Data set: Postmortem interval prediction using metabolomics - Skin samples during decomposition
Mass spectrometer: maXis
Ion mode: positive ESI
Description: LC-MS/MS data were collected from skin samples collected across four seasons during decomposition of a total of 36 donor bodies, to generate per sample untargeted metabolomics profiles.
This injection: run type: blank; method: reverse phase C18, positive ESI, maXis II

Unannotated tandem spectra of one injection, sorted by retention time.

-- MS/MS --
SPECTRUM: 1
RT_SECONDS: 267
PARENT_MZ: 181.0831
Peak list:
(181.0844,100) / (162.0530,14) / (175.0315,12) / (165.0907,11) / (157.9595,9)

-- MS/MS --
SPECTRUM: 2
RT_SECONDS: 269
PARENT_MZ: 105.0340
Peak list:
(105.0373,100) / (105.0650,24) / (105.0006,21) / (105.0148,15)

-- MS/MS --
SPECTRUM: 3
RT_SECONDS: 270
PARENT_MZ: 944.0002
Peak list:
(924.9960,100) / (553.0671,55) / (169.0791,51) / (365.1528,49) / (217.0281,45)
(548.9484,44) / (239.1580,37) / (564.9759,35) / (247.1274,35) / (529.0308,33)
(329.1762,32) / (739.9578,32) / (789.2671,30) / (468.0298,29) / (745.1658,28)
(365.1308,25) / (387.0582,25) / (503.2000,24)

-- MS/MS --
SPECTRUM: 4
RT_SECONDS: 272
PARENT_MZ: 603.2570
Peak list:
(365.1375,100) / (337.1005,37) / (261.1048,30) / (366.1349,28) / (367.1462,11)
(411.0414,11) / (391.0165,7) / (432.0596,7) / (529.9628,7) / (345.1821,7)
(163.0697,6) / (197.0163,6) / (262.1022,6) / (399.0591,6) / (409.0549,6)
(339.2111,6) / (339.2356,6) / (247.9438,6)

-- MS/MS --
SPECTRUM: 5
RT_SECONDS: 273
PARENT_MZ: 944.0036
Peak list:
(943.9907,100) / (337.0689,17) / (589.8488,16) / (354.1874,14) / (406.2662,14)
(271.1558,13) / (696.2811,13) / (337.0957,13) / (370.1999,12) / (337.2137,11)
(697.0648,11) / (175.1127,10) / (236.0892,10) / (449.1244,10) / (451.1104,9)
(757.3146,9) / (209.1137,9) / (567.0634,9)

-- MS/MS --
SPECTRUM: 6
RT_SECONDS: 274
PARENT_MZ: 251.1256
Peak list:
(251.1271,100) / (247.0889,54) / (195.1029,28) / (169.1408,27) / (245.1054,18)
(201.0096,9) / (165.0492,5)

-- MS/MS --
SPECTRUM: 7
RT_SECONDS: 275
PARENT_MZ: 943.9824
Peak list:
(943.9931,100) / (233.0507,11) / (365.1435,10) / (393.9964,10) / (411.2130,9)
(245.1505,8) / (532.9907,8) / (263.1245,7) / (193.1045,7) / (109.0538,7)
(627.2031,7) / (303.1988,6) / (579.1801,6) / (378.1360,6) / (112.0784,6)
(172.1236,6) / (663.1020,6) / (878.2869,6)

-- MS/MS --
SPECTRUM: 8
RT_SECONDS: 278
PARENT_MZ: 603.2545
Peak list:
(365.1301,100) / (261.1071,29) / (366.1407,19) / (337.0847,13) / (337.1045,12)
(365.0688,10) / (441.0445,8) / (261.0388,8) / (427.1401,7) / (292.2490,7)
(366.0983,7) / (367.1232,6) / (393.2929,6) / (214.9883,6) / (409.0551,6)
(339.2282,5) / (222.8668,5) / (410.0386,5)

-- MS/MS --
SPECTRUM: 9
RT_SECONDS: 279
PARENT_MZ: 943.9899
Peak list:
(233.0739,100) / (231.1684,95) / (691.4507,87) / (196.0929,81) / (168.0998,72)
(273.1546,59) / (471.1564,57) / (187.1169,56) / (494.9050,55) / (362.9037,53)
(707.0407,51) / (572.8926,49) / (455.1248,47) / (389.9680,45) / (243.0824,44)
(344.0164,40) / (434.2628,40) / (347.0127,36)

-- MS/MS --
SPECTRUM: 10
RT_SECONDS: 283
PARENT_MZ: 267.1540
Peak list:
(163.0254,100) / (200.0434,92) / (221.1590,70) / (103.0125,69) / (209.0656,68)
(243.0596,66) / (242.9775,63) / (265.2570,55) / (209.1160,54) / (225.0447,51)
(226.0685,49) / (250.1224,49) / (245.0512,48) / (265.1371,48) / (215.0305,32)
(255.2262,17) / (250.1693,16)

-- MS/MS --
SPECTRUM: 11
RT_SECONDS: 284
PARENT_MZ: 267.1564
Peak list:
(227.9957,100) / (247.0837,92) / (245.0493,84) / (243.0561,81) / (211.0656,74)
(265.1256,71) / (111.0390,70) / (196.9970,70) / (215.0146,67) / (245.0202,66)
(232.1400,64) / (155.1057,63) / (265.1512,63) / (247.2412,62) / (149.1361,59)
(217.1822,55) / (141.0770,53) / (250.1129,53)

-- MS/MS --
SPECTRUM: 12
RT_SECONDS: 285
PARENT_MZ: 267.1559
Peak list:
(267.1539,100) / (245.0364,65) / (265.2599,24) / (109.0945,17) / (230.0920,17)
(247.0654,16) / (199.0393,15) / (247.0789,15) / (249.1914,14) / (263.0727,14)
(209.1739,13) / (127.0847,13) / (249.2176,11) / (178.9709,9) / (251.2392,7)

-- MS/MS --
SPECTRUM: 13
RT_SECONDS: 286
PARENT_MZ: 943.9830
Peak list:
(943.9792,100) / (663.3482,17) / (416.7590,15) / (389.1958,14) / (391.0667,13)
(421.1293,13) / (337.0841,12) / (691.4493,12) / (183.0674,12) / (196.0987,11)
(664.3523,10) / (775.0389,10) / (290.1688,10) / (651.3705,10) / (297.1760,9)
(793.0493,9) / (927.0021,9) / (270.1595,9)

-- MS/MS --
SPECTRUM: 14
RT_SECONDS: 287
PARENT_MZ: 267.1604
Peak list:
(245.0456,100) / (265.2430,46) / (249.1197,43) / (205.1500,40) / (195.1741,39)
(99.1148,37) / (243.1193,36) / (245.0151,36) / (187.0613,26) / (240.0038,26)
(251.1999,18) / (265.1614,12) / (179.0260,11)

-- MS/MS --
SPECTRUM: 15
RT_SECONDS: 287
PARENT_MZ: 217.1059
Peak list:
(105.0362,100) / (204.0412,39) / (200.1314,34) / (125.0970,23) / (179.0051,16)
(175.9333,10) / (105.1282,7)

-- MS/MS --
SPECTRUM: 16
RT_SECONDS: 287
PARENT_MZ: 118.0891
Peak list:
(118.0886,100) / (118.0520,17)

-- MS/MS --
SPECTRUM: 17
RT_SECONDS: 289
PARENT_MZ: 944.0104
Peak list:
(943.9993,100) / (282.0249,17) / (534.2055,16) / (663.3430,15) / (673.1851,15)
(253.0712,12) / (655.1555,12) / (808.8565,12) / (224.1020,12) / (550.2809,11)
(787.1609,11) / (211.1064,11) / (342.2394,11) / (495.0245,10) / (385.1749,10)
(484.9568,10) / (413.0819,10) / (298.0502,9)

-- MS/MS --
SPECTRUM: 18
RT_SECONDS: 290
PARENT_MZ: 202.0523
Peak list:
(202.0509,100) / (187.1142,37) / (185.0466,35) / (187.0993,30) / (179.0069,23)
(105.0271,20) / (157.1221,19) / (183.1035,19) / (114.0471,18)

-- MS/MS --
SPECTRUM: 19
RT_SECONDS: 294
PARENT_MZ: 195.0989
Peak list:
(195.1000,100) / (168.1020,6) / (135.0400,6) / (171.0374,5)

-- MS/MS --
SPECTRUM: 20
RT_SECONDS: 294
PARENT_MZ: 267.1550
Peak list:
(267.1585,100) / (244.0766,16) / (113.9621,15) / (91.0545,15) / (259.0179,14)
(171.1151,12) / (239.1550,12) / (248.2433,12) / (265.1418,11) / (247.0507,10)
(235.0879,10) / (247.2530,10) / (165.1711,10) / (155.1157,9) / (249.1254,9)
(181.1323,9) / (249.1516,9) / (223.1854,9)

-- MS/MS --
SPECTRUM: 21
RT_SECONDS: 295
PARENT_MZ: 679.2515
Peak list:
(365.1347,100) / (337.1042,62) / (366.1411,19) / (338.1117,11) / (367.1245,2)

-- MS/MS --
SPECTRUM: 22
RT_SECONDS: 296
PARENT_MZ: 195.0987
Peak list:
(195.0990,100) / (136.0453,4)

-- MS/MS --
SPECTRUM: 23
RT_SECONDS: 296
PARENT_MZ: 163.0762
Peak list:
(147.0983,100) / (100.9881,83) / (105.0282,61)

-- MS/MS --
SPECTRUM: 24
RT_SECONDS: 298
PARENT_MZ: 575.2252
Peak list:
(365.1352,100) / (337.0998,81) / (261.1104,42) / (366.1364,23) / (338.1063,14)
(262.1150,9) / (339.1157,8) / (233.0806,7) / (337.0182,4) / (233.0568,4)
(139.0639,4) / (311.1446,4) / (365.0513,4) / (375.0233,4) / (367.1440,3)
(262.0697,3) / (336.9074,3) / (336.9897,3)

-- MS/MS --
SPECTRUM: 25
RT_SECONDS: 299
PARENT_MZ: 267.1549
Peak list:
(267.1568,100) / (93.0652,13) / (183.0744,11) / (247.0986,11) / (110.0979,10)
(233.0617,10) / (265.1425,9) / (215.0258,8) / (245.0693,8) / (249.1446,7)
(265.2571,6) / (135.0405,6) / (222.0205,6) / (245.0495,5) / (184.0665,4)

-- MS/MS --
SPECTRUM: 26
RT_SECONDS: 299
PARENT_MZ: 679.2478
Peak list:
(365.1339,100) / (337.1037,69) / (366.1368,23) / (338.1076,11) / (367.1467,4)
(339.1098,3)

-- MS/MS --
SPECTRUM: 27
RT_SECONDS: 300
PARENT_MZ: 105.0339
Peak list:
(105.0331,100) / (105.0717,29)

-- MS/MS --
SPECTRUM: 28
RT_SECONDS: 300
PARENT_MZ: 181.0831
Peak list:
(181.0849,100) / (85.1016,22) / (105.0274,21)

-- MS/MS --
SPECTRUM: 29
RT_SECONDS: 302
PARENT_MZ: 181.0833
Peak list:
(181.0820,100) / (141.9638,40) / (135.1179,25) / (83.0475,23) / (172.0107,16)
(109.1000,10)

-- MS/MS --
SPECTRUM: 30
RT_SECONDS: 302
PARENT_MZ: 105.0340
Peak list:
(105.0356,100) / (104.9955,11) / (105.0743,11) / (105.2528,10)

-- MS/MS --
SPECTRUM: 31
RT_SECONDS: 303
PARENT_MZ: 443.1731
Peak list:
(233.0789,100) / (233.0272,16) / (232.9897,9) / (329.2109,8) / (441.0475,8)
(384.1134,7) / (234.0713,6) / (105.0275,6) / (441.2132,6) / (163.0813,6)
(275.0448,6) / (235.0865,6) / (173.1109,5) / (392.2272,5) / (337.2010,5)
(408.1518,5) / (300.9093,4) / (374.0267,4)

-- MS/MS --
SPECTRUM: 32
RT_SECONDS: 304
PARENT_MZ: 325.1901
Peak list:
(265.2519,100) / (283.2549,73) / (175.1486,46) / (184.0485,46) / (197.0217,46)
(139.0838,45) / (227.0643,45) / (196.1865,44) / (113.0453,42) / (266.2544,41)
(139.1160,40) / (241.2172,40) / (266.1683,40) / (285.0798,40) / (199.1348,36)
(127.1419,35) / (199.1581,35) / (285.2748,32)

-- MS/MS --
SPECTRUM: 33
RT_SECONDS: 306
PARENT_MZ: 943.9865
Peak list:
(943.9750,100) / (408.2462,13) / (447.0024,13) / (923.9541,13) / (113.0835,12)
(291.1192,12) / (345.0067,12) / (512.9714,11) / (468.9937,11) / (337.0871,10)
(465.1172,10) / (599.2849,10) / (544.8151,10) / (662.3764,9) / (369.2023,9)
(523.3477,9) / (582.7177,9) / (733.3376,9)

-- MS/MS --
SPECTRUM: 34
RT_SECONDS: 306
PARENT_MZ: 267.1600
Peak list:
(245.0424,100) / (207.1430,95) / (206.0161,91) / (105.0589,73) / (247.0927,71)
(190.1720,65) / (241.1057,57) / (249.0021,57) / (261.0240,53) / (247.0136,52)
(195.1214,51) / (194.1993,21)

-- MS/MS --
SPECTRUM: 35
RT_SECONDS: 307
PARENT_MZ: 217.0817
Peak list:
(161.0043,100) / (191.1481,100) / (143.1154,98) / (185.0797,78) / (201.0071,48)
(105.0356,39) / (159.0945,24) / (180.0044,19)

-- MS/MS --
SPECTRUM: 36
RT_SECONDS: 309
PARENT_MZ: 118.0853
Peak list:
(118.0867,100) / (117.1005,29) / (118.2065,5)

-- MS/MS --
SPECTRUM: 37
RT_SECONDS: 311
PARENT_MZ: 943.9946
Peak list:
(943.9924,100) / (121.0695,18) / (516.2972,17) / (223.0613,14) / (275.1275,14)
(600.3033,13) / (699.0478,13) / (758.9753,13) / (247.0746,12) / (450.0558,12)
(787.1909,12) / (365.1440,11) / (246.1662,11) / (372.9825,11) / (385.9762,11)
(472.2606,11) / (541.0477,11) / (630.0951,9)

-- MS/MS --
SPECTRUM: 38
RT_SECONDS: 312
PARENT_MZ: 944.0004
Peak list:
(497.1186,100) / (247.0773,92) / (510.1256,88) / (394.2803,83) / (131.0878,78)
(337.0905,78) / (664.2892,75) / (620.2250,73) / (385.1440,67) / (191.0703,66)
(631.3676,66) / (453.0806,61) / (942.2662,61) / (377.8946,59) / (441.0463,59)
(766.4058,59) / (338.1090,58) / (585.2086,58)

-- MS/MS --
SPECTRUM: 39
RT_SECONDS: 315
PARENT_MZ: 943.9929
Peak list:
(943.9994,100) / (368.9469,18) / (275.0547,17) / (942.3360,17) / (445.2229,17)
(375.2140,17) / (445.0769,14) / (459.0606,11) / (575.1874,11) / (338.0967,11)
(619.2996,11) / (321.1002,11) / (579.0798,11) / (441.1197,10) / (595.3349,10)
(344.0675,10) / (448.1518,10) / (295.2283,10)

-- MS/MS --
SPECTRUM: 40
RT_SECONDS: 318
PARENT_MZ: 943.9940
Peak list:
(944.0058,100) / (716.9716,11) / (594.3441,11) / (515.2772,10) / (587.2302,10)
(293.1682,9) / (733.9873,8) / (825.3037,8) / (715.3171,8) / (321.0641,8)
(731.9087,8) / (608.0284,7) / (355.2080,7) / (356.2119,7) / (429.0624,7)
(633.1526,7) / (860.9438,7) / (628.0709,7)

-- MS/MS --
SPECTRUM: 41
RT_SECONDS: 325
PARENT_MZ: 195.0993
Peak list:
(195.0966,100) / (161.1305,16) / (167.1137,11)

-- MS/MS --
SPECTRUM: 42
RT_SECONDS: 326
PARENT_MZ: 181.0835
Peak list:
(181.0797,100) / (95.9738,16) / (139.9373,13) / (95.0682,12) / (160.0187,11)
(159.9660,11) / (162.0947,10)

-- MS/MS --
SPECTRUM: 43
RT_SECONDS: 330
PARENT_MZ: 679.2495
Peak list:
(365.1353,100) / (337.1036,55) / (366.1393,23) / (338.1074,13) / (365.0493,3)
(367.1440,2)

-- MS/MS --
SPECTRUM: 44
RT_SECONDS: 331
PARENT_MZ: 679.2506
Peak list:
(365.1340,100) / (337.1026,53) / (366.1357,17) / (338.0944,5) / (365.0595,4)
(338.0594,2) / (366.0601,2)

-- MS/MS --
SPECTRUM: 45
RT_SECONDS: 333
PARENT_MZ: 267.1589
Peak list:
(249.2025,100) / (81.0709,98) / (229.1492,93) / (240.1561,85) / (251.2458,82)
(247.2464,76) / (245.0571,71) / (249.1548,71) / (118.9708,53)

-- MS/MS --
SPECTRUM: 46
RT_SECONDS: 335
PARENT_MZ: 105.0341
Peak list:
(105.0328,100) / (89.9937,6)

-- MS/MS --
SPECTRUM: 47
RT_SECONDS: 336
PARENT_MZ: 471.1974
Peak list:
(261.1109,100) / (233.0809,38) / (233.0569,19) / (362.1156,15) / (189.0305,14)
(211.0635,13) / (241.0132,13) / (235.0887,12) / (297.2399,11) / (431.0349,10)
(105.0299,9) / (237.1352,9) / (218.0823,8) / (231.0129,8) / (260.1210,8)
(262.1091,8) / (323.0019,8) / (259.0821,8)

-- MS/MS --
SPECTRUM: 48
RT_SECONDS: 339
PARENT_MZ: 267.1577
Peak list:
(267.1552,100) / (231.0709,21) / (245.0454,15) / (248.2441,14) / (125.0503,12)
(215.0414,12) / (247.2520,12) / (232.0085,12) / (133.9650,10) / (223.0246,9)
(137.1336,9) / (251.2160,9) / (209.0451,8) / (263.0779,7) / (249.2166,4)

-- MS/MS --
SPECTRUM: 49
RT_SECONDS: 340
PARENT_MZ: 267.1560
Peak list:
(245.0559,100) / (149.0677,37) / (199.1023,33) / (213.0537,33) / (249.1522,33)
(249.1821,31) / (167.1100,29) / (249.2206,18) / (200.9450,13)

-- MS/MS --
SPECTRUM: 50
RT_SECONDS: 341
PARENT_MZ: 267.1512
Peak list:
(95.0508,100) / (247.0077,78) / (215.0131,77) / (251.2072,77) / (223.1800,72)
(251.2323,58) / (265.1343,57) / (245.0441,55) / (249.1273,43) / (250.1514,20)
(265.0683,17)

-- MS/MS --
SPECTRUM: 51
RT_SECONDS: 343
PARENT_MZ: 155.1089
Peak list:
(109.1048,100) / (110.1056,24) / (95.0661,20) / (94.9883,9)

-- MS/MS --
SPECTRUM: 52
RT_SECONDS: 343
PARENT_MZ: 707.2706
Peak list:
(365.1372,100) / (366.1405,24) / (337.1194,11) / (337.0970,8) / (365.0576,6)
(164.0724,5) / (160.9903,4) / (233.0471,4) / (391.0824,4) / (375.2729,3)
(366.1948,3) / (243.1067,3) / (366.0539,3) / (395.2491,3) / (367.1557,3)
(364.9314,3) / (515.2923,3) / (556.2802,3)

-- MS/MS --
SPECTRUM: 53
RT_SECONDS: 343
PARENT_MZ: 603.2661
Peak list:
(365.1329,100) / (261.1094,22) / (366.1458,15) / (217.0855,13) / (367.1485,11)
(337.1063,11) / (365.0783,9) / (261.0527,7) / (335.1923,6) / (337.0078,6)
(367.1187,6) / (233.0612,6) / (325.1761,6) / (329.1552,6) / (261.0796,6)
(262.1158,5) / (261.1448,5) / (391.1229,5)

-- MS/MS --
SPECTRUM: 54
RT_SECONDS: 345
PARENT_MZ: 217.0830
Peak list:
(217.0805,100) / (214.9353,27) / (81.0680,23) / (118.0897,20) / (105.0362,19)
(186.0104,16) / (124.1150,15)

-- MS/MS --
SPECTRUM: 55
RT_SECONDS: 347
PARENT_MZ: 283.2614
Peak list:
(247.2486,100) / (247.2180,89) / (167.1448,65) / (191.1710,54) / (265.2556,47)
(125.0937,43) / (195.1750,42) / (283.2572,36) / (248.2574,35) / (215.0253,35)
(109.0994,32) / (139.1397,31) / (143.0953,31) / (227.2079,31) / (105.0048,27)
(224.0712,27) / (217.1008,26) / (97.1039,26)

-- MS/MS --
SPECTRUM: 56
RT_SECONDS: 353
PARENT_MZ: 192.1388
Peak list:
(192.1362,100) / (173.1259,20) / (134.1109,15)

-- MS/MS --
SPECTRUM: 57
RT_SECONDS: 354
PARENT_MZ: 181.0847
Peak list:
(181.0853,100) / (159.9688,23)

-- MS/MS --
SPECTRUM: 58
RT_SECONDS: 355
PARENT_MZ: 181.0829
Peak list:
(181.0854,100) / (141.9630,15)

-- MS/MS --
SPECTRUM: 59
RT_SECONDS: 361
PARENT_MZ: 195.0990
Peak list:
(195.1010,100) / (195.1407,12) / (195.0470,12) / (194.1582,10) / (194.1257,9)

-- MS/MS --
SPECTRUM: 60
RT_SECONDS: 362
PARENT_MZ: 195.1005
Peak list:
(195.0976,100) / (172.9799,6)

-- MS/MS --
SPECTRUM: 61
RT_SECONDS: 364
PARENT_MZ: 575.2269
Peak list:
(365.1379,100) / (337.0996,55) / (366.1377,24) / (261.1082,18) / (233.0726,16)
(338.1088,9) / (337.0608,8) / (339.0999,3) / (233.0366,3) / (262.1119,3)
(234.0597,3) / (338.0627,3) / (367.1404,2)

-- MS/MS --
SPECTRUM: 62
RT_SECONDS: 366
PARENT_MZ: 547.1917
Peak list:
(337.1038,100) / (338.1115,20) / (233.0772,12) / (339.1111,8) / (337.0212,3)
(371.0096,2)

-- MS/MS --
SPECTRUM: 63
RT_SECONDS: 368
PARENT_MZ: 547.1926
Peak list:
(337.1031,100) / (338.1044,16) / (233.0779,12) / (337.0281,4) / (233.0378,3)
(234.0895,2) / (173.1210,2)

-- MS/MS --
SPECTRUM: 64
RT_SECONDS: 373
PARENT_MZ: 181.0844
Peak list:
(133.0166,100) / (105.0276,87) / (173.0590,78) / (140.0425,68) / (109.0603,58)
(139.9607,26) / (159.9695,24) / (176.9664,22)

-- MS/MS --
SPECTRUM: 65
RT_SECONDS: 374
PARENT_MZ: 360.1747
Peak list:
(163.0720,100) / (164.0464,13) / (164.0780,13) / (261.0808,9) / (105.0350,8)
(311.0758,8) / (343.1547,8) / (358.1558,8) / (295.0307,7) / (300.9833,6)
(288.0570,6) / (285.0712,3) / (301.8729,3)

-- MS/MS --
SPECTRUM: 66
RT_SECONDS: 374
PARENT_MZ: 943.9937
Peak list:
(944.0023,100) / (117.0731,18) / (163.0785,17) / (306.2338,15) / (338.1129,15)
(201.1182,14) / (233.0757,11) / (263.1430,11) / (196.0757,11) / (389.0381,11)
(449.0082,9) / (348.1397,9) / (529.2696,9) / (341.2109,8) / (458.1589,7)
(478.2704,7) / (633.3269,7) / (901.0175,7)

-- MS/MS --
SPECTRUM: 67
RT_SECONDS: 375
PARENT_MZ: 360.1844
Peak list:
(163.0779,100) / (343.0849,13) / (238.9896,12) / (295.1049,12) / (231.0925,11)
(358.2348,11) / (105.0427,11) / (357.2170,11) / (84.0773,9) / (298.0119,9)
(249.0961,9) / (312.9493,6) / (341.2061,5) / (345.1569,3)

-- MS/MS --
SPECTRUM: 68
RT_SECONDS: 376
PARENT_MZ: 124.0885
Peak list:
(124.0856,100) / (107.0797,16)

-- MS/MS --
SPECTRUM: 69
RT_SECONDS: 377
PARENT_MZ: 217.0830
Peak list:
(217.0869,100) / (197.0106,39) / (105.0322,19) / (162.1039,14)

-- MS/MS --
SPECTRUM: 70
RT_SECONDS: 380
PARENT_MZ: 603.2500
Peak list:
(365.1384,100) / (261.1094,32) / (337.1059,17) / (366.1364,12) / (261.0780,10)
(277.2297,8) / (398.2693,8) / (399.1876,8) / (337.0706,7) / (395.2790,7)
(601.3914,6) / (338.0942,6) / (405.1567,6) / (243.0778,6) / (585.4218,6)
(569.0961,5) / (161.0834,5) / (565.1481,5)

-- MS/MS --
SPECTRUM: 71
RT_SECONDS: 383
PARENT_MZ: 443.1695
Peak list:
(233.0809,100) / (234.0833,39) / (198.1375,19) / (102.0763,17) / (407.1185,17)
(338.1183,16) / (427.1312,16) / (333.0943,14) / (217.0747,12) / (371.1478,12)
(333.1248,11) / (259.0169,11) / (389.1383,11) / (233.2180,10) / (270.2035,10)
(233.1207,9) / (116.8559,7) / (350.8050,7)

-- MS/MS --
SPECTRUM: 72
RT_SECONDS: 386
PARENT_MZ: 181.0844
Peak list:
(181.0822,100) / (125.0618,26) / (141.9565,24) / (159.9442,18)

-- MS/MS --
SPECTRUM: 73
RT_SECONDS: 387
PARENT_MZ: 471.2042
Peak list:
(261.1122,100) / (233.0887,61) / (233.0603,25) / (337.1183,18) / (193.0341,17)
(261.0747,17) / (195.1003,17) / (435.1182,16) / (135.0043,15) / (252.9289,12)
(262.1266,12) / (338.1059,11) / (262.1067,11) / (329.2386,10) / (427.2165,10)
(299.0853,9) / (259.0776,8) / (411.6659,5)

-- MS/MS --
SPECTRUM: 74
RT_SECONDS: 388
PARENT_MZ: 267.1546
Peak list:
(249.1494,100) / (263.0763,83) / (233.0517,69) / (251.1944,59) / (229.0410,53)
(230.2085,47) / (244.0671,44)
